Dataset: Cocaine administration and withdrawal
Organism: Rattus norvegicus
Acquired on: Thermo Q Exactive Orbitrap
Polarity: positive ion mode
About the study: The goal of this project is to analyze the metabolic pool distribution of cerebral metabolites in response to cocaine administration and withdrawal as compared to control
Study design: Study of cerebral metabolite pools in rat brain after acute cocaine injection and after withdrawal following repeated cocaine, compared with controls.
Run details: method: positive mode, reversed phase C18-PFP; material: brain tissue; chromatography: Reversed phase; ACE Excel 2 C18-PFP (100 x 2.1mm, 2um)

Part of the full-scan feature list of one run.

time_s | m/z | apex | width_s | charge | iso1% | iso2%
39 | 949.9 | 5.1e4 | 2 | - | - | -
39 | 892.8 | 4.8e4 | 4 | 1 | 84 | -
39 | 781.6 | 4.7e4 | 3 | - | - | -
39 | 992.0 | 4.7e4 | 3 | - | - | -
39 | 950.4 | 4.6e4 | 5 | - | - | -
39 | 706.7 | 4.6e4 | 4 | - | - | -
39 | 810.3 | 4.6e4 | 3 | - | - | -
39 | 84.2 | 4.6e4 | 4 | - | - | -
39 | 990.7 | 4.5e4 | 2 | - | - | -
39 | 709.7 | 4.5e4 | 3 | - | - | -
39 | 952.5 | 4.5e4 | 4 | - | - | -
39 | 847.3 | 4.4e4 | 4 | - | - | -
39 | 895.5 | 4.3e4 | 4 | - | - | -
39 | 852.8 | 4.3e4 | 4 | - | - | -
39 | 799.7 | 4.2e4 | 4 | - | - | -
39 | 915.1 | 4.2e4 | 4 | - | - | -
39 | 787.1 | 4.2e4 | 4 | - | - | -
39 | 912.1 | 4.2e4 | 4 | - | - | -
39 | 796.9 | 4.2e4 | 6 | - | - | -
39 | 669.2 | 4.0e4 | 2 | - | - | -
39 | 489.7 | 4.0e4 | 3 | - | - | -
39 | 693.3 | 3.8e4 | 4 | - | - | -
39 | 861.7 | 3.7e4 | 5 | - | - | -
39 | 769.7 | 3.6e4 | 2 | - | - | -
39 | 863.7 | 3.5e4 | 5 | - | - | -
39 | 676.9 | 3.3e4 | 5 | - | - | -
39 | 339.0 | 1.1e5 | 1 | 1 | 32 | -
39 | 337.3 | 9.5e4 | 1 | - | - | -
39 | 201.1 | 9.1e4 | 1 | - | - | -
39 | 230.9 | 8.6e4 | 1 | - | - | -
39 | 762.0 | 7.3e4 | 2 | 1 | 77 | -
39 | 267.0 | 6.9e4 | 1 | - | - | -
39 | 935.3 | 6.9e4 | 4 | - | - | -
39 | 739.2 | 6.4e4 | 3 | 1 | 40 | -
39 | 964.5 | 6.2e4 | 2 | - | - | -
39 | 928.0 | 6.1e4 | 3 | 1 | 88 | -
39 | 946.0 | 6.0e4 | 2 | 1 | 63 | -
39 | 974.8 | 5.7e4 | 4 | - | - | -
39 | 794.7 | 5.6e4 | 3 | 1 | 56 | -
39 | 868.5 | 5.5e4 | 4 | - | - | -
39 | 865.1 | 5.4e4 | 2 | - | - | -
39 | 621.9 | 5.4e4 | 4 | - | - | -
39 | 902.5 | 5.3e4 | 4 | - | - | -
39 | 837.0 | 5.2e4 | 4 | - | - | -
39 | 628.8 | 5.0e4 | 4 | - | - | -
39 | 901.3 | 4.9e4 | 3 | - | - | -
39 | 665.0 | 4.8e4 | 1 | - | - | -
39 | 817.5 | 4.8e4 | 3 | - | - | -
39 | 759.9 | 4.8e4 | 2 | - | - | -
39 | 733.5 | 4.4e4 | 4 | - | - | -
39 | 792.6 | 4.3e4 | 3 | - | - | -
39 | 292.2 | 4.3e4 | 3 | - | - | -
39 | 770.6 | 4.2e4 | 3 | - | - | -
39 | 931.2 | 4.1e4 | 3 | - | - | -
39 | 820.8 | 4.1e4 | 2 | - | - | -
39 | 738.1 | 4.0e4 | 3 | - | - | -
39 | 108.2 | 3.9e4 | 3 | - | - | -
39 | 802.2 | 3.9e4 | 4 | - | - | -
39 | 955.5 | 3.8e4 | 3 | - | - | -
39 | 688.4 | 3.7e4 | 5 | - | - | -
39 | 807.3 | 3.7e4 | 3 | - | - | -
39 | 251.2 | 3.2e4 | 4 | - | - | -
39 | 785.6 | 3.1e4 | 4 | - | - | -
40 | 292.8 | 1.2e5 | 2 | - | - | -
40 | 215.1 | 1.2e5 | 2 | - | - | -
40 | 133.2 | 1.1e5 | 2 | - | - | -
40 | 272.0 | 1.0e5 | 1 | - | - | -
40 | 143.2 | 9.1e4 | 2 | - | - | -
40 | 741.8 | 9.0e4 | 2 | - | - | -
40 | 999.5 | 6.6e4 | 3 | - | - | -
40 | 523.7 | 6.3e4 | 2 | - | - | -
40 | 962.3 | 6.3e4 | 3 | - | - | -
40 | 361.9 | 6.0e4 | 2 | - | - | -
40 | 843.6 | 5.8e4 | 4 | - | - | -
40 | 998.0 | 5.7e4 | 4 | - | - | -
40 | 696.9 | 5.6e4 | 5 | 1 | 62 | -
40 | 680.9 | 5.4e4 | 3 | - | - | -
40 | 953.5 | 5.4e4 | 5 | - | - | -
40 | 579.8 | 5.0e4 | 4 | - | - | -
40 | 797.8 | 4.9e4 | 2 | - | - | -
40 | 633.6 | 4.8e4 | 2 | - | - | -
40 | 622.9 | 4.8e4 | 4 | - | - | -
40 | 981.8 | 4.5e4 | 2 | - | - | -
40 | 889.8 | 4.0e4 | 3 | - | - | -
40 | 702.2 | 3.9e4 | 4 | - | - | -
40 | 487.0 | 3.9e4 | 2 | - | - | -
40 | 901.7 | 3.5e4 | 5 | - | - | -
40 | 364.8 | 3.4e4 | 3 | - | - | -
40 | 744.4 | 3.0e4 | 4 | - | - | -
40 | 340.8 | 9.9e4 | 1 | - | - | -
40 | 281.9 | 5.5e4 | 2 | - | - | -
40 | 441.1 | 5.2e4 | 3 | - | - | -
40 | 643.7 | 5.1e4 | 3 | - | - | -
40 | 809.8 | 5.0e4 | 1 | - | - | -
40 | 431.0 | 4.8e4 | 1 | - | - | -
40 | 271.2 | 4.3e4 | 1 | - | - | -
40 | 667.7 | 4.3e4 | 2 | - | - | -
40 | 885.9 | 3.7e4 | 5 | - | - | -
40 | 708.7 | 3.4e4 | 7 | - | - | -
40 | 263.2 | 3.1e4 | 2 | - | - | -
40 | 398.2 | 3.1e4 | 2 | - | - | -
40 | 269.9 | 1.3e5 | 3 | - | - | -
40 | 306.0 | 8.0e4 | 3 | - | - | -
40 | 313.9 | 4.9e4 | 3 | - | - | -
40 | 851.2 | 3.3e4 | 2 | - | - | -
40 | 294.2 | 3.3e4 | 2 | - | - | -
41 | 273.0 | 1.2e5 | 2 | - | - | -
41 | 294.8 | 1.1e5 | 3 | - | - | -
41 | 299.8 | 9.0e4 | 2 | - | - | -
41 | 333.2 | 7.8e4 | 3 | - | - | -
41 | 291.2 | 5.0e4 | 4 | - | - | -
41 | 370.7 | 4.6e4 | 2 | - | - | -
41 | 276.2 | 3.2e4 | 5 | - | - | -
41 | 319.9 | 1.3e5 | 2 | - | - | -
41 | 265.2 | 1.1e5 | 1 | - | - | -
41 | 307.1 | 9.8e4 | 3 | - | - | -
41 | 187.2 | 7.1e4 | 5 | - | - | -
41 | 327.0 | 5.6e4 | 3 | - | - | -
41 | 174.2 | 4.8e4 | 4 | - | - | -
42 | 342.9 | 1.3e5 | 3 | - | - | -
42 | 367.8 | 1.1e5 | 2 | - | - | -
42 | 356.1 | 1.0e5 | 2 | - | - | -
42 | 188.0 | 9.8e4 | 4 | - | - | -
42 | 378.1 | 9.8e4 | 2 | 1 | 19 | -
42 | 252.1 | 9.0e4 | 4 | 1 | 15 | 6
42 | 343.9 | 6.7e4 | 2 | - | - | -
42 | 481.8 | 6.7e4 | 2 | - | - | -
42 | 464.7 | 6.7e4 | 2 | - | - | -
42 | 352.9 | 1.2e5 | 2 | 1 | 16 | 25
42 | 472.7 | 9.7e4 | 2 | - | - | -
42 | 261.1 | 9.7e4 | 3 | - | - | -
42 | 278.2 | 9.3e4 | 3 | - | - | -
42 | 199.2 | 7.8e4 | 4 | - | - | -
42 | 268.1 | 7.7e4 | 2 | - | - | -
42 | 214.1 | 7.7e4 | 3 | - | - | -
42 | 374.9 | 7.5e4 | 3 | 1 | 37 | -
42 | 383.6 | 5.7e4 | 2 | - | - | -
42 | 458.5 | 4.8e4 | 2 | - | - | -
42 | 348.2 | 4.0e4 | 2 | - | - | -
42 | 471.7 | 3.5e4 | 3 | - | - | -
42 | 345.0 | 3.5e4 | 2 | - | - | -
43 | 181.0 | 1.1e5 | 4 | - | - | -
43 | 247.2 | 1.0e5 | 4 | - | - | -
43 | 197.1 | 8.1e4 | 3 | - | - | -
43 | 159.1 | 6.1e4 | 3 | - | - | -
43 | 368.9 | 5.6e4 | 2 | - | - | -
43 | 432.9 | 3.9e4 | 3 | - | - | -
43 | 304.2 | 1.2e5 | 2 | 1 | 27 | -
43 | 489.8 | 9.1e4 | 2 | 1 | 23 | -
43 | 302.0 | 6.8e4 | 3 | - | - | -
43 | 262.1 | 5.6e4 | 2 | - | - | -
43 | 179.1 | 4.9e4 | 3 | - | - | -
43 | 538.6 | 4.8e4 | 2 | 1 | 25 | -
43 | 155.1 | 4.0e4 | 3 | - | - | -
43 | 455.0 | 3.3e4 | 2 | - | - | -
43 | 131.1 | 8.7e4 | 3 | - | - | -
43 | 282.2 | 7.0e4 | 2 | - | - | -
43 | 255.1 | 5.1e4 | 2 | - | - | -
43 | 602.8 | 4.6e4 | 2 | 1 | 41 | -
43 | 511.8 | 3.9e4 | 2 | 1 | 32 | -
43 | 283.3 | 3.6e4 | 5 | - | - | -
44 | 196.0 | 1.4e5 | 2 | - | - | -
44 | 342.5 | 1.4e5 | 2 | - | - | -
44 | 403.0 | 6.7e4 | 2 | 1 | 30 | 7
44 | 266.1 | 6.2e4 | 2 | - | - | -
44 | 648.8 | 5.4e4 | 3 | 1 | 28 | -
44 | 665.8 | 5.1e4 | 2 | - | - | -
44 | 514.2 | 4.9e4 | 2 | - | - | -
44 | 281.4 | 4.7e4 | 5 | - | - | -
44 | 264.9 | 4.5e4 | 2 | - | - | -
44 | 643.0 | 3.5e4 | 3 | - | - | -
44 | 220.1 | 3.4e4 | 4 | - | - | -
44 | 505.0 | 3.0e4 | 2 | - | - | -
44 | 393.8 | 3.0e4 | 5 | - | - | -
44 | 157.2 | 1.4e5 | 3 | - | - | -
44 | 666.8 | 1.2e5 | 2 | - | - | -
44 | 175.2 | 1.2e5 | 2 | - | - | -
44 | 328.2 | 1.2e5 | 3 | - | - | -
44 | 446.0 | 1.1e5 | 2 | 1 | 23 | -
44 | 787.6 | 9.1e4 | 3 | - | - | -
44 | 699.0 | 8.2e4 | 2 | 1 | 40 | -
44 | 698.0 | 6.7e4 | 2 | - | - | -
44 | 715.7 | 6.6e4 | 2 | - | - | -
44 | 680.8 | 4.9e4 | 2 | - | - | -
45 | 207.1 | 1.4e5 | 3 | - | - | -
45 | 457.4 | 9.9e4 | 2 | - | - | -
45 | 219.1 | 8.8e4 | 2 | - | - | -
45 | 374.2 | 7.4e4 | 6 | - | - | -
45 | 785.9 | 6.3e4 | 1 | - | - | -
45 | 801.5 | 3.0e4 | 2 | - | - | -
45 | 383.0 | 3.0e4 | 2 | - | - | -
45 | 503.8 | 8.9e4 | 2 | - | - | -
45 | 799.2 | 7.7e4 | 2 | 1 | 48 | -
45 | 177.0 | 6.0e4 | 3 | - | - | -
45 | 239.2 | 1.1e5 | 3 | 1 | 22 | -
45 | 472.2 | 4.7e4 | 4 | 1 | 32 | -
45 | 572.7 | 3.6e4 | 3 | - | - | -
45 | 259.4 | 3.0e4 | 4 | - | - | -
46 | 223.1 | 9.9e4 | 6 | - | - | -
46 | 126.0 | 8.8e4 | 5 | - | - | -
46 | 620.0 | 7.2e4 | 2 | 1 | 19 | -
46 | 961.4 | 3.4e4 | 2 | - | - | -
46 | 660.5 | 3.0e4 | 2 | 1 | 67 | -
46 | 846.7 | 8.6e4 | 2 | 1 | 46 | -
46 | 863.7 | 6.1e4 | 3 | - | - | -
46 | 237.1 | 3.5e4 | 2 | - | - | -
46 | 295.8 | 3.3e4 | 4 | - | - | -
47 | 161.2 | 1.4e5 | 2 | - | - | -
47 | 190.2 | 1.2e5 | 3 | - | - | -
47 | 238.1 | 9.1e4 | 4 | - | - | -
47 | 218.2 | 5.6e4 | 3 | - | - | -
47 | 864.3 | 4.6e4 | 2 | - | - | -
47 | 410.4 | 3.2e4 | 3 | - | - | -
47 | 220.1 | 4.4e4 | 2 | - | - | -
47 | 266.1 | 1.1e5 | 2 | 1 | 19 | 15
47 | 235.2 | 1.0e5 | 2 | 1 | 19 | -
47 | 369.9 | 6.6e4 | 2 | - | - | -
47 | 311.1 | 6.4e4 | 3 | - | - | -
47 | 596.6 | 6.0e4 | 4 | 1 | 23 | -
47 | 251.2 | 3.9e4 | 2 | - | - | -
48 | 524.9 | 9.7e4 | 1 | - | - | -
48 | 400.0 | 3.5e4 | 2 | - | - | -
48 | 508.2 | 8.2e4 | 2 | - | - | -
48 | 606.5 | 6.7e4 | 4 | - | - | -
48 | 491.9 | 5.9e4 | 2 | 1 | 26 | -
48 | 562.0 | 5.6e4 | 2 | 1 | 35 | 27
48 | 352.9 | 5.3e4 | 3 | 1 | 26 | -
48 | 315.1 | 4.5e4 | 3 | 1 | 25 | -
48 | 401.1 | 3.9e4 | 2 | 1 | 26 | -
49 | 248.1 | 4.6e4 | 4 | - | - | -
49 | 315.0 | 4.2e4 | 4 | 1 | 26 | -
49 | 428.7 | 1.4e5 | 2 | 1 | 12 | -
49 | 774.9 | 5.3e4 | 3 | - | - | -
49 | 309.0 | 4.0e4 | 2 | - | - | -
49 | 775.8 | 9.3e4 | 3 | 1 | 42 | 29
49 | 602.8 | 5.5e4 | 6 | - | - | -
49 | 365.4 | 4.5e4 | 2 | 1 | 32 | -
50 | 678.8 | 1.1e5 | 2 | 1 | 28 | -
50 | 758.1 | 7.1e4 | 4 | - | - | -
50 | 325.0 | 6.6e4 | 2 | - | - | -
50 | 276.3 | 6.1e4 | 2 | - | - | -
50 | 184.3 | 5.5e4 | 7 | - | - | -
50 | 990.8 | 5.4e4 | 2 | - | - | -
50 | 348.9 | 5.3e4 | 2 | - | - | -
50 | 564.9 | 4.6e4 | 2 | 1 | 28 | -
50 | 577.5 | 3.5e4 | 3 | - | - | -
50 | 910.6 | 3.3e4 | 2 | - | - | -
50 | 972.7 | 3.0e4 | 2 | - | - | -
50 | 203.1 | 9.8e4 | 2 | - | - | -
50 | 486.0 | 7.4e4 | 3 | - | - | -
50 | 131.2 | 6.1e4 | 4 | - | - | -
50 | 577.3 | 4.1e4 | 4 | 1 | 38 | -
50 | 784.4 | 3.0e4 | 2 | - | - | -
51 | 306.1 | 1.5e5 | 2 | 1 | 14 | 5
51 | 809.9 | 5.6e4 | 2 | 1 | 55 | -
52 | 189.2 | 3.1e4 | 3 | - | - | -
52 | 123.1 | 1.3e5 | 2 | - | - | -
52 | 124.3 | 9.7e4 | 4 | - | - | -
52 | 295.2 | 7.2e4 | 3 | 1 | 14 | -
52 | 212.2 | 5.0e4 | 2 | - | - | -
53 | 135.1 | 8.1e4 | 4 | - | - | -
54 | 130.2 | 7.3e4 | 2 | - | - | -
54 | 351.2 | 7.1e4 | 2 | 1 | 28 | -
54 | 764.8 | 5.7e4 | 3 | 1 | 33 | 19
54 | 648.8 | 1.1e5 | 3 | 1 | 31 | -
54 | 129.2 | 9.8e4 | 2 | - | - | -
55 | 267.2 | 8.6e4 | 2 | 1 | 20 | -
55 | 337.2 | 3.2e4 | 3 | - | - | -
55 | 249.2 | 6.3e4 | 2 | 1 | 22 | -
55 | 143.2 | 5.2e4 | 4 | - | - | -
56 | 416.9 | 1.3e5 | 3 | 1 | 21 | 5
56 | 180.1 | 8.2e4 | 11 | - | - | -
56 | 148.1 | 6.3e4 | 12 | - | - | -
56 | 212.2 | 4.4e4 | 2 | - | - | -
57 | 256.2 | 6.1e4 | 2 | - | - | -
57 | 348.3 | 4.3e4 | 2 | - | - | -
57 | 257.1 | 3.8e4 | 2 | - | - | -
57 | 194.2 | 3.3e4 | 3 | - | - | -
57 | 231.1 | 3.3e4 | 5 | - | - | -
57 | 141.1 | 1.1e5 | 2 | - | - | -
57 | 416.2 | 4.3e4 | 4 | - | - | -
57 | 720.1 | 3.6e4 | 3 | 1 | 40 | -
58 | 262.0 | 8.5e4 | 5 | - | - | -
58 | 207.1 | 4.9e4 | 2 | - | - | -
58 | 247.2 | 3.0e4 | 2 | - | - | -
58 | 456.0 | 3.0e4 | 2 | 1 | 24 | -
58 | 534.0 | 8.8e4 | 2 | 1 | 20 | -
58 | 285.9 | 3.3e4 | 4 | - | - | -
59 | 305.0 | 3.5e4 | 3 | - | - | -
59 | 178.0 | 1.3e5 | 3 | 1 | 17 | -
59 | 159.1 | 4.4e4 | 7 | - | - | -
59 | 360.5 | 7.2e4 | 2 | 1 | 18 | -
59 | 177.3 | 3.1e4 | 5 | - | - | -
60 | 424.9 | 3.4e4 | 3 | 1 | 38 | 18
61 | 265.1 | 6.3e4 | 2 | - | - | -
61 | 157.2 | 4.0e4 | 3 | - | - | -
61 | 233.1 | 3.7e4 | 3 | - | - | -
61 | 946.1 | 9.2e4 | 2 | 1 | 51 | 18
61 | 219.1 | 5.6e4 | 3 | - | - | -
61 | 91.2 | 4.7e4 | 7 | - | - | -
62 | 926.8 | 5.1e4 | 3 | - | - | -
62 | 837.4 | 4.3e4 | 2 | 1 | 54 | -
62 | 164.1 | 1.0e5 | 3 | 1 | 20 | -
62 | 148.1 | 9.5e4 | 3 | - | - | -
62 | 274.0 | 5.0e4 | 2 | 1 | 28 | -
63 | 217.2 | 9.3e4 | 3 | 1 | 22 | -
63 | 182.0 | 7.7e4 | 5 | - | - | -
63 | 104.2 | 6.2e4 | 3 | - | - | -
63 | 139.2 | 1.1e5 | 3 | - | - | -
63 | 245.1 | 7.4e4 | 2 | - | - | -
63 | 144.3 | 3.4e4 | 4 | - | - | -
64 | 180.1 | 6.0e4 | 8 | - | - | -
64 | 324.1 | 3.4e4 | 3 | - | - | -
64 | 117.2 | 3.1e4 | 6 | - | - | -
64 | 830.9 | 1.2e5 | 4 | 1 | 24 | -
64 | 810.9 | 1.1e5 | 4 | 1 | 31 | 13
64 | 855.8 | 4.3e4 | 4 | 1 | 66 | -
64 | 882.0 | 3.9e4 | 6 | - | - | -
64 | 160.1 | 3.0e4 | 3 | - | - | -
65 | 641.5 | 4.0e4 | 2 | - | - | -
65 | 300.3 | 3.8e4 | 3 | 1 | 27 | -
65 | 227.5 | 3.3e4 | 3 | - | - | -
65 | 454.2 | 3.0e4 | 3 | - | - | -
65 | 230.0 | 3.5e4 | 3 | - | - | -
66 | 338.8 | 1.3e5 | 2 | 1 | 20 | 4
66 | 168.2 | 1.0e5 | 3 | - | - | -
66 | 666.1 | 7.0e4 | 2 | - | - | -
66 | 503.2 | 4.3e4 | 2 | - | - | -
66 | 332.2 | 3.0e4 | 2 | - | - | -
66 | 203.2 | 9.3e4 | 2 | - | - | -
66 | 167.0 | 8.3e4 | 4 | - | - | -
66 | 921.8 | 4.0e4 | 2 | 1 | 37 | -
67 | 344.8 | 4.6e4 | 2 | - | - | -
67 | 927.9 | 4.0e4 | 2 | - | - | -
67 | 936.6 | 3.3e4 | 2 | - | - | -
67 | 371.0 | 3.2e4 | 2 | 1 | 26 | -
67 | 671.5 | 1.1e5 | 1 | - | - | -
67 | 185.1 | 1.1e5 | 3 | - | - | -
67 | 352.8 | 1.1e5 | 1 | 1 | 30 | -
67 | 919.4 | 3.8e4 | 4 | - | - | -
67 | 941.9 | 3.8e4 | 3 | 1 | 53 | 26
67 | 840.2 | 6.3e4 | 3 | 1 | 56 | 18
67 | 924.6 | 6.2e4 | 2 | 1 | 56 | -
67 | 981.1 | 5.1e4 | 1 | - | - | -
67 | 839.0 | 4.2e4 | 4 | - | - | -
68 | 840.5 | 5.8e4 | 2 | 1 | 61 | 20
68 | 839.6 | 4.3e4 | 4 | - | - | -
68 | 107.2 | 1.2e5 | 2 | 1 | 10 | -
68 | 656.4 | 1.1e5 | 3 | - | - | -
68 | 487.9 | 8.1e4 | 2 | - | - | -
68 | 136.2 | 7.9e4 | 2 | - | - | -
68 | 488.8 | 7.7e4 | 3 | - | - | -
68 | 655.4 | 4.8e4 | 2 | - | - | -
68 | 213.0 | 4.1e4 | 2 | - | - | -
68 | 838.5 | 3.0e4 | 3 | - | - | -
69 | 349.8 | 1.4e5 | 1 | 1 | 17 | -
69 | 533.0 | 8.7e4 | 2 | - | - | -
69 | 394.8 | 8.5e4 | 1 | 1 | 29 | -
69 | 301.6 | 6.1e4 | 2 | 1 | 26 | -
69 | 868.8 | 4.9e4 | 2 | 1 | 78 | -
69 | 349.1 | 4.5e4 | 4 | - | - | -
69 | 922.2 | 4.0e4 | 3 | - | - | -
69 | 863.9 | 3.5e4 | 1 | - | - | -
69 | 702.6 | 3.4e4 | 2 | - | - | -
69 | 701.0 | 9.0e4 | 2 | - | - | -
69 | 296.9 | 6.0e4 | 3 | 1 | 31 | 15
69 | 196.1 | 5.9e4 | 2 | - | - | -
69 | 944.9 | 5.5e4 | 2 | 1 | 61 | -
69 | 860.8 | 4.7e4 | 2 | - | - | -
69 | 244.2 | 3.4e4 | 2 | - | - | -
69 | 261.2 | 9.2e4 | 2 | - | - | -
69 | 345.6 | 6.6e4 | 1 | - | - | -
69 | 286.1 | 5.0e4 | 1 | 1 | 20 | -
69 | 316.8 | 3.3e4 | 1 | - | - | -
70 | 262.2 | 7.1e4 | 2 | 1 | 21 | -
70 | 250.1 | 6.8e4 | 2 | 1 | 25 | -
70 | 454.1 | 5.0e4 | 4 | 1 | 35 | 26
70 | 415.9 | 4.8e4 | 1 | - | - | -
70 | 215.2 | 4.5e4 | 2 | - | - | -
70 | 289.0 | 4.1e4 | 5 | - | - | -
70 | 334.0 | 3.8e4 | 2 | 1 | 18 | -
70 | 275.1 | 3.5e4 | 2 | - | - | -
70 | 344.3 | 3.0e4 | 3 | - | - | -
70 | 258.1 | 6.6e4 | 2 | - | - | -
70 | 224.1 | 6.4e4 | 5 | - | - | -
70 | 360.1 | 4.9e4 | 2 | - | - | -
70 | 415.2 | 3.3e4 | 2 | - | - | -
71 | 113.2 | 3.6e4 | 3 | - | - | -
71 | 210.0 | 3.4e4 | 12 | - | - | -
71 | 88.2 | 5.4e4 | 4 | - | - | -
72 | 990.3 | 9.5e4 | 5 | - | - | -
72 | 80.3 | 5.1e4 | 5 | - | - | -
73 | 585.6 | 4.2e4 | 2 | 1 | 22 | -
73 | 594.2 | 4.2e4 | 3 | - | - | -
73 | 324.0 | 1.0e5 | 2 | - | - | -
73 | 804.2 | 3.3e4 | 3 | - | - | -
73 | 286.4 | 6.5e4 | 2 | - | - | -
74 | 684.6 | 4.6e4 | 3 | - | - | -
74 | 576.8 | 4.0e4 | 3 | - | - | -
74 | 228.3 | 3.4e4 | 3 | - | - | -
